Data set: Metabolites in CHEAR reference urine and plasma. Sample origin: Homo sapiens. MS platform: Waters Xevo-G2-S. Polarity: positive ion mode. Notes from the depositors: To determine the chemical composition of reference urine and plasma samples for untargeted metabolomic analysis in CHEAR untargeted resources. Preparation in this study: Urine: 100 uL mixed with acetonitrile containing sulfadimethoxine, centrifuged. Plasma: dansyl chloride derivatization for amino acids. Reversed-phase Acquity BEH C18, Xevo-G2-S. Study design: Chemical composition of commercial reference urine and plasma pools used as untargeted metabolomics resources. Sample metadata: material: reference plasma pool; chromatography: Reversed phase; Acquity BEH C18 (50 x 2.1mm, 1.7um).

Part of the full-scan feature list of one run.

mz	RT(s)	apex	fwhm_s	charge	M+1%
243.004	307	1.5e2	13	-	-
193.938	307	1.3e2	9	-	-
177.006	308	1.7e2	10	-	-
103.961	308	1.5e2	12	-	-
171.144	308	8.1e1	10	-	-
125.982	309	1.3e2	11	-	-
223.995	309	1.2e2	7	-	-
112.013	309	1.1e2	12	-	-
174.090	309	1.0e2	19	-	-
96.957	309	9.8e1	12	-	-
105.955	310	1.8e2	11	-	-
182.960	310	1.6e2	6	-	-
138.984	310	1.1e2	11	-	-
122.540	310	9.2e1	7	-	-
183.995	310	8.1e1	7	-	-
111.527	311	9.4e1	12	-	-
234.945	311	8.3e1	9	-	-
171.150	312	1.7e2	5	-	-
102.538	312	1.5e2	7	-	-
103.951	312	1.3e2	18	-	-
133.068	312	1.3e2	17	-	-
172.958	312	1.3e2	7	-	-
135.994	312	1.1e2	12	-	-
222.113	313	1.4e2	11	-	-
280.108	313	8.9e1	7	-	-
195.993	314	1.0e2	9	-	-
131.533	314	7.8e1	11	-	-
111.013	315	1.8e2	6	-	-
176.000	315	1.6e2	8	-	-
122.550	316	1.7e2	6	-	-
229.128	316	1.2e2	26	-	-
109.016	318	1.2e2	7	-	-
528.814	318	8.6e1	10	-	-
154.993	319	1.9e2	10	-	-
111.525	319	1.2e2	22	-	-
98.980	320	1.9e2	17	-	-
349.050	320	1.1e2	9	-	-
92.969	320	7.2e1	21	-	-
145.990	320	6.1e1	8	-	-
90.011	321	1.3e2	11	-	-
138.993	322	1.9e2	8	-	-
88.516	322	4.0e1	6	-	-
223.989	323	1.6e2	9	-	-
99.515	323	1.5e2	9	-	-
122.554	323	9.6e1	22	-	-
154.981	324	1.9e2	8	-	-
109.029	324	1.8e2	14	-	-
224.137	324	9.4e1	12	-	-
244.660	325	1.4e2	7	-	-
174.090	325	7.6e1	6	-	-
183.991	326	1.3e2	16	-	-
133.073	326	1.0e2	13	-	-
229.156	327	1.5e2	9	-	-
234.941	327	1.1e2	5	-	-
133.065	329	1.8e2	13	-	-
242.304	329	1.8e2	13	-	-
243.296	329	7.5e1	4	-	-
98.992	331	2.0e2	16	-	-
243.285	331	1.5e2	6	-	-
118.089	331	1.1e2	16	-	-
96.964	332	1.8e2	21	-	-
346.014	332	1.2e2	7	-	-
176.000	332	8.2e1	12	-	-
719.372	332	7.9e1	4	-	-
146.060	332	7.4e1	8	-	-
718.856	333	1.1e2	7	-	-
291.902	333	9.3e1	9	-	-
89.627	333	7.6e1	7	-	-
108.075	333	5.2e1	8	-	-
146.972	334	1.9e2	12	-	-
349.002	334	1.3e2	6	-	-
167.011	334	1.2e2	9	-	-
102.540	335	1.4e2	12	-	-
90.506	335	1.1e2	7	-	-
172.950	336	1.5e2	8	-	-
224.002	336	1.0e2	13	-	-
365.161	336	5.3e1	11	-	-
97.516	338	1.2e2	8	-	-
133.069	338	1.1e2	6	-	-
107.061	338	9.5e1	34	-	-
224.127	339	1.6e2	5	-	-
174.094	339	1.2e2	5	-	-
88.512	339	1.2e2	12	-	-
171.140	339	5.9e1	12	-	-
154.988	340	1.7e2	10	-	-
122.546	340	1.6e2	12	-	-
141.946	340	1.6e2	7	-	-
99.011	342	1.7e2	4	-	-
176.003	342	1.4e2	10	-	-
111.032	343	1.4e2	8	-	-
92.968	343	1.0e2	7	-	-
157.088	343	6.8e1	7	-	-
167.015	344	1.8e2	8	-	-
110.149	344	1.2e2	10	-	-
99.018	344	1.2e2	9	-	-
243.285	346	1.6e2	6	-	-
98.979	347	1.7e2	11	-	-
138.987	347	8.8e1	6	-	-
139.968	348	1.1e2	13	-	-
158.008	349	1.5e2	8	-	-
96.961	350	1.6e2	10	-	-
103.959	350	1.4e2	13	-	-
158.000	350	1.2e2	8	-	-
118.089	351	1.6e2	14	-	-
90.509	351	1.1e2	12	-	-
180.991	351	9.5e1	5	-	-
111.518	351	9.4e1	14	-	-
222.104	351	6.2e1	9	-	-
167.010	352	1.7e2	9	-	-
171.153	354	1.5e2	14	-	-
135.993	354	8.8e1	12	-	-
149.063	355	6.1e1	10	-	-
102.538	356	1.9e2	17	-	-
99.014	356	1.8e2	35	-	-
183.985	356	1.6e2	9	-	-
234.959	356	1.5e2	12	-	-
90.006	356	1.4e2	9	-	-
141.982	356	1.3e2	8	-	-
108.065	357	8.4e1	7	-	-
102.043	358	2.0e2	10	-	-
102.532	358	1.2e2	14	-	-
222.113	358	1.0e2	16	-	-
138.993	359	1.8e2	16	-	-
90.011	359	1.4e2	16	-	-
105.955	360	1.7e2	7	-	-
147.106	360	1.3e2	9	-	-
139.963	361	1.2e2	6	-	-
113.022	361	1.2e2	8	-	-
97.514	362	1.9e2	9	-	-
175.125	362	1.6e2	8	-	-
141.976	362	1.4e2	8	-	-
110.068	362	1.2e2	8	-	-
142.115	362	1.0e2	14	-	-
182.962	363	1.8e2	13	-	-
155.003	363	1.4e2	7	-	-
167.005	363	1.1e2	8	-	-
99.511	364	1.7e2	7	-	-
171.152	365	1.5e2	16	-	-
337.109	365	1.3e2	10	-	-
108.069	365	1.0e2	16	-	-
103.957	366	1.9e2	13	-	-
90.533	366	9.0e1	12	-	-
142.960	366	8.7e1	12	-	-
156.081	367	1.3e2	7	-	-
111.521	367	1.0e2	14	-	-
141.984	368	1.5e2	7	-	-
102.541	368	1.5e2	8	-	-
154.977	369	8.8e1	9	-	-
90.528	370	1.6e2	12	-	-
182.950	371	9.3e1	7	-	-
96.965	372	1.5e2	11	-	-
110.148	372	1.1e2	11	-	-
141.989	373	1.1e2	17	-	-
146.970	373	1.1e2	13	-	-
88.511	373	9.1e1	17	-	-
223.976	373	6.0e1	11	-	-
279.108	374	1.8e2	12	-	-
139.963	374	1.3e2	10	-	-
113.973	375	1.9e2	12	-	-
224.125	375	1.6e2	7	-	-
186.968	375	8.1e1	5	-	-
768.816	376	1.3e2	6	-	-
107.054	376	7.8e1	9	-	-
92.965	378	1.2e2	14	-	-
100.508	378	6.2e1	5	-	-
175.016	380	1.2e2	12	-	-
337.109	380	1.1e2	9	-	-
183.985	381	2.0e2	6	-	-
137.965	381	1.8e2	10	-	-
243.292	381	1.6e2	7	-	-
92.965	381	1.2e2	14	-	-
132.007	381	8.5e1	15	-	-
90.506	382	1.2e2	20	-	-
194.107	382	1.1e2	7	-	-
97.517	382	1.0e2	9	-	-
138.993	382	9.9e1	7	-	-
107.060	382	8.0e1	6	-	-
155.006	382	8.0e1	8	-	-
157.993	384	9.0e1	4	-	-
131.532	385	1.1e2	12	-	-
183.153	385	7.7e1	9	-	-
279.116	386	1.4e2	11	-	-
109.522	386	1.0e2	21	-	-
102.163	386	9.8e1	4	-	-
180.994	386	9.4e1	8	-	-
138.998	387	1.5e2	12	-	-
139.967	387	1.2e2	8	-	-
103.953	388	1.8e2	14	-	-
158.004	390	1.6e2	9	-	-
139.996	390	1.6e2	14	-	-
135.994	391	1.3e2	12	-	-
146.991	391	1.2e2	10	-	-
221.019	392	7.4e1	23	-	-
234.948	393	1.7e2	10	-	-
280.113	393	6.9e1	12	-	-
184.979	393	6.0e1	7	-	-
98.641	393	5.1e1	7	-	-
195.992	394	9.8e1	14	-	-
102.531	394	8.5e1	14	-	-
242.271	395	1.8e2	8	-	-
